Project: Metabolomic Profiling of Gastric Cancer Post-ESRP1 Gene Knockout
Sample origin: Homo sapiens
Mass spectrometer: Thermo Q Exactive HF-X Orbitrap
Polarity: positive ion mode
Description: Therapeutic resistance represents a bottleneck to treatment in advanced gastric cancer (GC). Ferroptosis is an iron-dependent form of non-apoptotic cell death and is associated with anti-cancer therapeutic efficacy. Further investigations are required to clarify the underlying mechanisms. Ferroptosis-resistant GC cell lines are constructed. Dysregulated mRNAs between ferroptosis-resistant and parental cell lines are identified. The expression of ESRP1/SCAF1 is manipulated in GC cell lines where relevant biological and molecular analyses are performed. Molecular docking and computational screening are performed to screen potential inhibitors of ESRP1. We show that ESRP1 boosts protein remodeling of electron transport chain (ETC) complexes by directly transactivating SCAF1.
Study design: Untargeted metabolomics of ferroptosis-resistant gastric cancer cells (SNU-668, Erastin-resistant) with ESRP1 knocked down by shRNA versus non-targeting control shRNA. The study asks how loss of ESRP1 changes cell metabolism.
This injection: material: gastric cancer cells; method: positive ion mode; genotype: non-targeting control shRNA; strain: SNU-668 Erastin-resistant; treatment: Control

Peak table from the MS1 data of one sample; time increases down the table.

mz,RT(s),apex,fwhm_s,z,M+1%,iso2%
179.9821,33,8.0e5,9,-,-,-
156.0456,33,8.0e5,8,-,-,-
124.9375,33,8.0e5,6,-,-,-
262.9063,34,4.4e6,5,-,-,-
218.1383,34,2.5e6,4,-,-,-
164.0081,34,2.0e6,5,-,-,-
178.9924,34,1.6e6,5,-,-,-
226.0446,34,1.5e6,6,-,-,-
297.9669,34,1.2e6,3,-,-,-
296.9828,34,1.1e6,4,-,-,-
242.0186,34,1.0e6,3,-,-,-
166.9505,34,1.0e6,8,-,-,-
87.0557,34,8.5e5,6,-,-,-
135.0027,34,9.1e6,8,-,-,-
204.0627,34,5.2e6,4,-,-,-
76.0398,34,5.1e6,9,-,-,-
278.8801,34,4.8e6,5,-,-,-
267.0581,34,3.5e6,7,-,-,-
150.9766,34,3.5e6,9,-,-,-
344.0577,34,2.9e6,4,-,-,-
88.0397,34,2.2e6,6,-,-,-
304.0314,34,2.2e6,3,-,-,-
124.9998,34,1.8e6,9,-,-,-
194.0219,34,1.7e6,7,-,-,-
294.8541,34,1.6e6,9,-,-,-
414.8123,34,1.3e6,3,-,-,-
311.9823,34,1.2e6,3,-,-,-
116.0343,34,1.2e6,4,-,-,-
327.9562,34,1.1e6,4,-,-,-
461.9454,34,1.0e6,3,-,-,-
148.0037,34,9.7e5,3,-,-,-
313.9405,34,9.2e5,3,-,-,-
148.0795,34,8.7e5,4,-,-,-
366.0396,34,8.5e5,4,-,-,-
400.0498,34,8.4e5,3,-,-,-
382.0135,34,8.2e5,4,-,-,-
71.0690,34,7.9e5,3,-,-,-
136.0756,35,1.3e7,4,1,9,-
330.0721,35,1.1e7,6,1,13,-
165.0544,35,1.1e7,4,1,12,-
